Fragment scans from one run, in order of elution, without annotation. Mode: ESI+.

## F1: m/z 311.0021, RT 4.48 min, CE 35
175.076 2
176.037 1
177.054 4
178.086 3
181.104 2
201.999 4
202.994 7
203.945 7
205.041 16
209.089 7
210.147 6
211.030 3
212.133 3
219.016 2
225.112 1
226.181 2
239.956 1
240.931 2
244.071 4
245.063 29
246.156 12
247.068 60
248.082 5
267.901 13
269.010 35
282.129 12
282.992 100
283.929 1

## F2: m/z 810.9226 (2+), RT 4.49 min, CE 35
308.253 3
421.322 2
439.304 1
456.298 3
538.334 3
555.289 1
609.273 1
626.392 2
665.957 16
666.909 2
680.068 52
681.020 7
722.586 13
723.433 3
727.670 4
728.303 4
736.564 100
737.467 10
787.758 7
788.636 8
793.188 8
793.909 5
801.393 2
802.020 2
994.459 4
995.481 3
1065.387 9
1066.515 3
1136.441 2
1164.493 16
1165.494 13
1166.481 4
1221.536 7
1222.525 2
1223.411 1
1358.635 2

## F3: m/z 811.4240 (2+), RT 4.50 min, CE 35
308.152 1
421.329 1
439.103 1
456.217 2
538.163 2
555.317 2
665.844 4
666.483 14
671.624 2
680.231 49
680.864 13
681.474 5
722.232 2
722.988 14
727.874 2
728.593 3
736.836 100
737.551 29
788.543 20
793.692 10
794.559 2
801.822 3
802.451 3
994.337 2
995.381 3
1065.494 5
1066.505 7
1067.538 2
1137.365 1
1164.499 7
1165.435 20
1166.521 5
1167.507 1
1221.541 2
1222.575 8
1223.702 3

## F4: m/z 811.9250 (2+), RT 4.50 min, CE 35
422.204 2
538.220 2
666.098 6
666.716 11
667.406 5
672.583 2
680.065 13
680.712 42
681.412 14
682.744 2
723.207 19
723.980 4
727.675 2
728.607 7
736.789 54
737.518 100
738.413 4
788.784 25
789.486 5
794.030 11
794.958 5
802.286 4
802.939 6
995.421 3
996.396 2
1065.396 3
1066.479 5
1067.511 5
1164.453 4
1165.492 12
1166.504 16
1167.409 3
1222.508 5
1223.536 6
1224.662 3
1360.622 2

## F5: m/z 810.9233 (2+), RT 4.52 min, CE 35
308.217 3
439.350 1
456.295 2
538.266 1
555.326 2
665.771 8
666.479 7
671.298 2
679.806 29
680.453 24
722.608 14
723.538 2
727.638 4
728.590 2
736.553 100
737.423 10
780.396 2
787.871 13
788.514 8
792.933 5
793.635 5
794.321 1
801.480 2
802.103 2
994.475 6
995.507 2
1065.426 8
1066.483 4
1136.589 1
1164.508 18
1165.597 10
1166.674 1
1221.522 7
1222.552 4
1358.575 1
1359.617 1

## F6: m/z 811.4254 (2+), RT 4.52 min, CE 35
308.195 3
439.262 1
456.209 1
457.201 1
626.432 1
657.983 3
666.079 11
666.892 6
679.799 12
680.455 48
681.346 3
722.822 10
723.468 4
728.018 4
736.297 17
736.975 100
738.042 6
780.406 1
788.318 17
788.965 6
793.601 10
794.509 3
801.905 3
802.535 3
994.605 1
995.468 4
996.392 1
1065.578 4
1066.491 9
1067.595 2
1164.451 8
1165.474 15
1166.580 7
1221.518 3
1222.532 9
1223.537 2

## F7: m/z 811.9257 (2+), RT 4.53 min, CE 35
308.296 2
364.310 2
665.729 4
666.637 13
667.408 3
671.432 2
672.290 3
680.211 24
680.831 41
681.459 12
682.433 3
722.776 4
723.489 13
728.311 7
728.980 3
736.608 35
737.337 100
738.093 19
764.630 3
788.989 24
793.831 9
794.446 9
802.576 7
995.583 4
1065.618 4
1066.473 5
1067.495 7
1164.333 8
1165.490 12
1166.451 21
1167.558 5
1221.457 3
1222.552 5
1223.614 7
1224.573 2
1360.435 3

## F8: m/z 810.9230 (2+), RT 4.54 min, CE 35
308.275 2
421.270 1
439.207 2
456.176 3
555.398 1
626.262 1
666.109 15
666.987 1
670.965 2
679.786 28
680.490 23
681.592 1
714.331 1
722.303 6
723.032 5
727.501 4
728.234 2
736.519 100
737.452 11
780.168 1
788.152 14
789.030 2
793.152 7
794.029 4
801.731 4
994.504 4
995.453 1
1065.525 8
1066.454 5
1164.507 20
1165.552 9
1166.534 2
1221.509 7
1222.715 4
1358.498 2

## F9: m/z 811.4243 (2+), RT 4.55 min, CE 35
308.302 3
421.240 2
439.202 1
456.291 1
538.327 2
555.313 2
658.063 1
666.227 13
667.003 6
671.198 1
680.219 53
680.959 14
722.796 15
723.613 5
728.146 7
736.430 22
737.042 100
737.888 6
780.245 2
788.286 18
789.003 8
793.313 6
794.046 9
802.109 5
994.448 3
995.479 3
1065.420 4
1066.530 8
1067.564 2
1164.487 8
1165.534 20
1166.513 5
1221.685 5
1222.558 6
1223.570 2
1359.553 2

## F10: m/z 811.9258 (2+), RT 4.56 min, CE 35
308.311 3
665.749 1
666.356 5
667.005 7
667.877 2
672.081 2
680.102 19
680.781 32
681.524 8
722.730 4
723.596 11
727.638 1
728.551 7
737.165 100
737.968 24
780.660 1
788.944 19
789.957 4
794.187 11
794.965 2
802.715 4
994.475 1
995.448 3
996.542 3
1065.587 1
1066.527 5
1067.595 3
1138.529 2
1164.526 4
1165.708 16
1166.552 13
1167.497 3
1222.657 3
1223.604 6
1224.776 2
1360.631 2

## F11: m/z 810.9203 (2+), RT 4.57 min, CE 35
308.256 5
421.287 2
439.258 2
456.262 2
538.230 3
544.050 2
555.299 2
626.342 2
657.612 2
666.027 25
666.898 5
671.210 3
680.050 90
681.007 9
722.627 26
727.737 8
736.308 100
736.956 91
779.805 3
780.521 2
788.127 38
788.892 7
792.870 8
793.626 16
801.733 6
994.576 7
995.525 2
1065.427 10
1066.504 7
1136.579 2
1164.470 29
1165.503 13
1166.557 5
1221.515 12
1222.610 7
1358.604 2

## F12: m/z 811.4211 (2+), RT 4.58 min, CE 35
308.292 3
439.209 2
456.348 2
538.227 2
610.202 1
658.303 1
666.207 11
666.835 5
667.552 2
671.157 1
672.046 2
680.278 43
680.950 14
722.761 13
723.521 5
728.084 7
728.748 2
736.796 100
737.493 34
788.518 18
789.431 3
793.578 10
794.358 4
802.213 5
994.373 2
995.357 2
1065.407 5
1066.441 8
1067.481 2
1164.528 9
1165.487 19
1166.501 5
1221.355 3
1222.474 9
1223.510 3
1359.563 1

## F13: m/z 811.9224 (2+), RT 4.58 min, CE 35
308.199 3
309.268 2
456.096 2
555.804 2
666.157 5
666.779 13
667.486 4
671.109 2
680.031 15
680.704 40
681.411 11
723.284 14
724.101 3
727.885 2
728.753 5
737.182 100
738.018 23
781.555 2
788.896 29
790.106 4
793.683 6
794.432 6
802.462 4
995.463 2
996.567 2
1065.480 4
1066.539 4
1067.614 6
1164.518 5
1165.578 11
1166.484 16
1167.539 5
1221.621 4
1222.394 3
1223.558 8
1224.560 3

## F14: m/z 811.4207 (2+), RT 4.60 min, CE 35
308.127 2
439.277 1
456.388 2
538.250 1
539.348 2
555.388 2
611.787 2
666.227 17
666.933 4
671.526 2
680.193 61
680.959 14
722.808 12
723.452 7
728.180 7
736.729 100
737.434 38
779.588 2
781.260 1
788.374 19
789.085 8
793.480 11
794.384 2
802.033 4
994.500 3
995.518 4
1065.469 5
1066.479 9
1067.698 3
1164.460 9
1165.421 18
1166.485 8
1221.493 4
1222.545 9
1223.468 3
1359.629 1

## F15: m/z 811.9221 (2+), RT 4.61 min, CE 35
308.200 5
439.330 2
539.445 2
555.225 2
666.213 11
666.945 19
671.888 2
680.127 40
680.951 83
714.360 2
722.666 6
723.528 15
728.623 10
736.796 84
737.400 100
738.067 39
789.036 42
789.956 4
793.761 8
794.546 13
802.571 6
994.366 3
995.457 4
996.383 4
1065.478 4
1066.521 9
1067.514 9
1164.486 11
1165.487 19
1166.458 21
1167.545 9
1221.775 2
1222.634 7
1223.546 11
1224.493 3
1360.577 4

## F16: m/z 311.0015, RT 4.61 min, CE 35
175.127 2
176.115 2
176.985 4
178.009 3
202.047 3
203.057 8
203.999 8
205.108 15
209.219 7
210.153 7
211.147 3
212.159 3
216.991 1
219.256 1
224.984 2
225.966 3
240.011 2
241.048 2
244.097 3
245.075 27
246.127 11
247.070 64
248.143 10
267.918 10
268.959 42
282.086 12
283.036 100

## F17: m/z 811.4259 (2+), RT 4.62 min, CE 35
308.347 2
456.392 2
509.423 1
538.155 1
666.172 9
666.925 4
671.989 2
680.350 43
681.357 6
722.991 14
724.005 1
728.096 5
736.941 100
737.976 3
788.247 8
789.018 6
793.271 5
794.054 4
802.147 4
994.448 2
995.462 3
1065.436 3
1066.470 5
1067.489 1
1137.458 1
1164.519 7
1165.460 12
1166.511 4
1221.514 3
1222.493 6
1223.564 2
1359.653 1

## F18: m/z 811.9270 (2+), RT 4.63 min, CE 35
308.141 2
456.343 1
533.996 1
539.440 1
665.991 2
666.628 9
667.348 2
672.292 2
680.161 21
680.908 45
682.025 3
722.746 4
723.483 12
727.592 2
728.753 4
729.500 1
736.627 28
737.545 100
788.984 21
793.373 2
794.070 9
794.973 1
802.626 5
994.540 1
995.510 3
1065.551 3
1066.495 6
1067.439 5
1138.352 1
1164.509 4
1165.480 9
1166.497 13
1167.525 2
1222.367 3
1223.517 8
1224.578 2

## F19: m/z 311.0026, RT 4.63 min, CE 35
174.960 2
175.977 2
177.060 3
178.053 4
181.151 2
202.042 4
202.979 6
203.989 7
204.961 14
209.094 6
210.081 7
211.071 3
212.143 2
218.042 1
219.102 1
225.996 1
240.988 1
244.087 3
245.066 30
246.125 11
247.077 61
248.139 8
267.906 10
268.966 36
282.148 13
283.004 100

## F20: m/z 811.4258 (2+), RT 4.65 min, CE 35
308.240 2
421.071 1
439.188 3
456.238 2
457.284 1
538.108 1
555.320 2
665.858 1
666.508 13
671.695 3
680.394 52
681.402 4
723.058 21
727.968 5
728.880 1
736.480 22
737.165 100
780.796 1
788.254 13
788.991 7
793.589 7
794.369 2
801.904 3
994.336 2
995.394 5
1065.351 3
1066.458 6
1067.448 2
1136.952 1
1164.506 8
1165.543 14
1166.562 5
1221.523 4
1222.471 8
1223.418 3
1360.661 1

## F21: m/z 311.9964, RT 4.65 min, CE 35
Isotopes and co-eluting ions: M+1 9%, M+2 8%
177.105 5
178.968 3
180.119 1
182.075 2
203.953 18
206.004 8
208.259 2
209.136 2
210.106 5
211.150 6
218.145 2
227.030 2
241.983 3
246.065 54
247.075 13
248.082 31
249.116 4
269.879 50
283.958 100

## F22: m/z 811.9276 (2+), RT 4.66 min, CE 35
308.156 2
439.159 2
538.464 2
666.237 8
666.980 11
680.239 31
681.024 43
681.935 2
689.433 2
691.999 1
722.761 6
723.550 15
727.734 1
728.659 5
736.677 33
737.440 100
738.442 6
789.044 29
794.160 12
795.076 3
802.689 6
994.426 2
995.391 2
996.377 3
1065.515 3
1066.547 5
1067.521 7
1164.634 7
1165.630 9
1166.545 16
1167.602 3
1221.534 1
1222.506 4
1223.548 7
1224.685 2
1360.481 1

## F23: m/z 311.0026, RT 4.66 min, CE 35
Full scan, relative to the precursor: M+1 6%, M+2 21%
175.039 1
176.025 2
177.015 3
178.053 3
181.051 2
202.064 3
203.009 7
203.993 6
205.076 15
209.116 6
210.032 7
211.069 3
212.220 4
226.050 2
241.026 1
244.090 2
245.039 29
246.247 11
247.005 55
248.030 9
267.960 10
269.031 33
282.028 11
282.974 100

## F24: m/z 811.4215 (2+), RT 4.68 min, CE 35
308.245 3
396.284 1
439.201 2
478.517 2
538.415 2
555.323 1
658.563 1
666.223 14
666.898 4
671.824 1
680.435 73
681.532 3
722.747 16
723.534 8
727.708 2
728.447 7
736.838 100
737.447 46
780.695 2
788.567 29
789.689 1
793.601 11
794.441 5
802.143 6
994.396 3
995.485 4
1065.407 3
1066.426 9
1067.408 4
1137.583 2
1164.464 10
1165.516 24
1166.481 7
1221.399 3
1222.499 7
1223.617 4

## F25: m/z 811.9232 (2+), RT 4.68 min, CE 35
308.269 3
538.331 1
611.412 1
666.086 5
666.938 10
672.142 2
680.572 55
681.420 12
722.756 4
723.527 11
724.349 2
728.472 6
729.146 2
737.119 100
737.931 24
780.864 2
788.986 25
790.102 1
794.124 5
794.772 5
802.657 5
994.545 2
995.579 2
996.628 2
1065.618 2
1066.505 5
1067.500 6
1068.549 2
1164.714 4
1165.619 11
1166.555 13
1167.498 4
1221.461 2
1222.652 5
1223.528 6
1224.671 1

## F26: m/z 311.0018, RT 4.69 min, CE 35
175.980 1
177.054 3
178.055 3
180.154 1
181.113 2
201.974 3
203.018 6
204.215 5
205.119 12
208.986 6
210.164 6
211.089 2
212.071 3
219.191 1
226.048 1
241.063 2
244.246 4
245.089 28
246.092 8
247.075 57
248.174 9
267.949 13
268.945 33
282.149 10
283.072 100

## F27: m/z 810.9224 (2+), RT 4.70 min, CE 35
308.241 3
399.282 1
421.336 2
439.173 2
456.267 2
538.375 2
555.198 1
609.291 2
666.035 12
666.887 2
671.202 2
680.091 58
680.896 7
682.018 2
722.592 10
723.436 2
727.645 4
728.486 2
736.547 100
737.432 10
780.328 2
788.044 17
788.933 1
793.112 9
793.815 3
801.841 3
994.329 4
995.476 2
1065.404 7
1066.498 4
1136.151 1
1164.502 18
1165.498 8
1166.485 2
1221.472 8
1222.644 3

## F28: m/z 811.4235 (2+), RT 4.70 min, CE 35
308.302 3
439.207 2
456.249 2
538.393 2
539.361 2
665.846 4
666.518 9
680.267 40
680.971 17
691.546 1
722.827 12
723.581 4
728.100 8
729.257 2
736.819 100
737.618 27
780.326 2
788.362 16
789.019 9
793.647 7
794.501 3
802.222 4
994.384 2
995.367 3
996.489 2
1065.516 4
1066.548 7
1067.524 1
1137.560 2
1138.668 1
1164.398 8
1165.487 19
1166.524 8
1221.768 3
1222.565 8
1359.464 3

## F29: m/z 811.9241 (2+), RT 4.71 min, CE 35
308.254 2
456.313 2
666.197 7
666.874 10
667.586 3
672.405 2
680.177 27
680.816 38
681.442 10
722.737 5
723.513 15
727.864 2
728.635 5
736.660 33
737.408 100
738.402 3
780.400 2
788.971 24
794.133 16
795.056 2
802.573 4
994.469 2
995.454 3
996.553 3
1065.489 3
1066.473 5
1067.492 5
1068.514 2
1164.453 6
1165.446 12
1166.491 16
1167.661 3
1221.556 2
1222.677 4
1223.529 6
1224.513 2

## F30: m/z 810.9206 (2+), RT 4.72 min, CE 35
308.157 2
421.242 1
439.243 2
456.324 1
538.260 2
555.294 1
609.368 1
626.341 1
666.002 14
666.954 2
680.058 51
680.902 4
682.521 1
688.585 1
713.752 1
722.362 8
723.044 7
727.655 5
728.392 1
736.566 100
737.414 12
787.850 9
788.517 10
793.183 7
794.035 5
795.353 1
801.532 3
994.391 4
995.627 2
1065.430 8
1066.449 5
1164.481 17
1165.496 11
1166.467 1
1221.537 7
1222.545 3

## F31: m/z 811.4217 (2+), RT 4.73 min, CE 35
308.212 1
439.258 2
456.311 1
538.307 1
555.289 1
666.232 11
666.954 3
671.151 1
680.407 49
681.380 2
722.928 13
723.950 2
728.450 3
736.935 100
737.937 4
780.443 2
788.472 19
789.451 2
793.272 3
794.047 6
802.131 2
994.380 3
995.477 2
1065.406 4
1066.410 5
1067.369 1
1164.471 6
1165.434 15
1166.490 4
1221.513 2
1222.511 6
1223.517 3
1359.622 1

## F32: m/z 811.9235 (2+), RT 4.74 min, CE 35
308.363 3
421.276 2
540.558 2
658.214 2
666.108 9
666.872 8
680.321 28
681.024 31
682.016 4
722.576 5
723.562 12
724.359 2
728.324 3
728.980 5
736.644 31
737.456 100
738.408 7
788.917 22
794.071 9
794.909 4
802.348 4
803.025 3
994.714 2
995.614 4
996.547 5
1065.408 2
1066.340 5
1067.431 7
1164.689 7
1165.556 7
1166.468 12
1167.390 4
1222.661 6
1223.583 4
1224.612 2
1360.588 2

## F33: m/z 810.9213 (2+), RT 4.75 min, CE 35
308.172 4
439.241 3
538.162 3
555.234 3
626.137 3
657.589 2
666.082 28
666.924 2
671.443 4
680.040 89
680.867 8
722.616 18
723.597 4
727.347 5
728.169 6
736.301 100
736.982 82
737.976 2
780.433 2
788.054 35
788.972 6
792.925 5
793.600 10
794.389 2
801.622 5
994.397 7
995.381 4
1065.482 14
1066.452 6
1147.499 2
1164.516 33
1165.504 15
1166.442 3
1221.472 14
1222.494 8
1223.415 2

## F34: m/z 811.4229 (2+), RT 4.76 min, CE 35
308.197 2
407.402 1
439.320 1
456.155 1
657.900 1
666.414 17
671.276 1
672.013 2
680.221 35
681.034 14
715.067 1
722.358 2
723.107 13
728.178 5
729.052 2
736.926 100
737.982 6
788.500 19
793.680 11
794.430 2
801.927 4
994.479 2
995.490 3
1065.487 4
1066.435 8
1067.388 2
1164.559 7
1165.549 15
1166.589 6
1221.499 2
1222.495 9
1223.609 2

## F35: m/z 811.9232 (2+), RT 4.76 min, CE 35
308.290 2
309.181 2
439.215 2
666.104 8
666.925 16
671.590 2
672.541 2
680.209 24
680.960 59
715.465 2
722.424 3
723.268 22
723.988 2
728.185 7
729.220 4
736.915 66
737.573 100
789.028 27
790.023 2
794.123 14
795.228 2
802.757 7
994.457 2
995.420 4
996.382 3
1065.374 2
1066.475 7
1067.408 8
1164.715 8
1165.527 11
1166.527 19
1167.626 4
1221.678 3
1222.697 6
1223.668 8
1224.725 2

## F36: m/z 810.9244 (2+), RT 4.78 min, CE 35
308.275 3
421.326 1
439.317 1
456.211 2
538.341 1
626.404 2
666.179 12
666.979 1
671.151 1
680.069 46
680.905 5
682.438 1
722.580 11
723.321 1
727.633 5
728.452 1
736.509 100
737.376 10
787.782 9
788.583 11
793.274 6
794.022 3
795.408 1
801.650 3
994.414 4
995.384 2
1065.474 5
1066.407 3
1136.557 2
1164.488 16
1165.487 9
1166.587 1
1221.436 6
1222.463 5
1358.659 1

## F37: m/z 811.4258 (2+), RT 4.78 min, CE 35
308.232 2
421.168 2
439.255 2
456.254 1
538.452 1
539.315 1
583.260 1
657.491 2
665.722 3
666.505 14
672.037 3
680.261 54
681.060 12
722.467 4
723.111 12
728.166 6
728.956 2
736.788 100
737.470 35
788.518 23
793.639 13
794.386 2
802.234 6
994.381 2
995.501 4
1065.436 3
1066.480 7
1067.567 3
1137.546 2
1164.441 9
1165.454 18
1166.439 6
1221.579 4
1222.538 8
1223.536 3
1359.420 3

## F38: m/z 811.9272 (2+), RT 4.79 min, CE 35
308.160 3
309.203 2
456.212 2
498.455 2
665.532 2
666.623 17
667.604 4
672.363 2
680.253 26
680.989 35
681.858 3
722.689 4
723.533 17
728.434 6
736.709 39
737.463 100
738.454 3
788.978 27
793.613 3
794.351 9
795.096 3
802.613 6
995.448 4
996.388 3
1065.580 3
1066.557 5
1067.489 4
1138.642 2
1164.477 6
1165.550 10
1166.510 18
1167.500 3
1222.541 6
1223.511 7
1224.599 2
1360.563 2

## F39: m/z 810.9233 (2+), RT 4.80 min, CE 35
308.325 6
421.234 2
439.155 3
456.227 4
538.259 3
609.307 3
626.228 2
665.728 15
666.485 12
671.201 3
679.772 57
680.474 44
722.567 24
723.332 2
727.601 6
728.453 2
736.295 100
736.972 89
738.006 2
780.316 3
788.094 36
788.881 6
793.146 13
793.952 9
801.346 2
994.417 9
995.517 4
1065.436 11
1066.427 8
1136.695 2
1164.517 28
1165.508 17
1166.487 4
1221.532 12
1222.567 6
1358.610 2

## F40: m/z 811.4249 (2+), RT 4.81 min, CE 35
308.221 2
421.295 1
456.332 2
457.440 1
538.283 2
555.322 1
609.038 1
666.287 15
667.054 5
671.444 2
680.239 45
680.974 13
722.396 2
723.065 13
728.016 7
728.960 1
736.784 100
737.497 31
780.403 1
788.474 23
789.591 2
793.139 5
794.048 8
802.189 5
994.458 2
995.454 4
1065.406 3
1066.493 9
1067.495 2
1137.625 1
1164.458 8
1165.521 18
1166.570 6
1221.489 3
1222.574 9
1223.487 3

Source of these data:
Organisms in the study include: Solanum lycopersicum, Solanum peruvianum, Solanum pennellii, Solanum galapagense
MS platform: LTQ-FT (Thermo Fisher Scientific)
Sample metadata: cultivar: LA1777; tissue: fruit; organism: Solanum habrochaites
Title: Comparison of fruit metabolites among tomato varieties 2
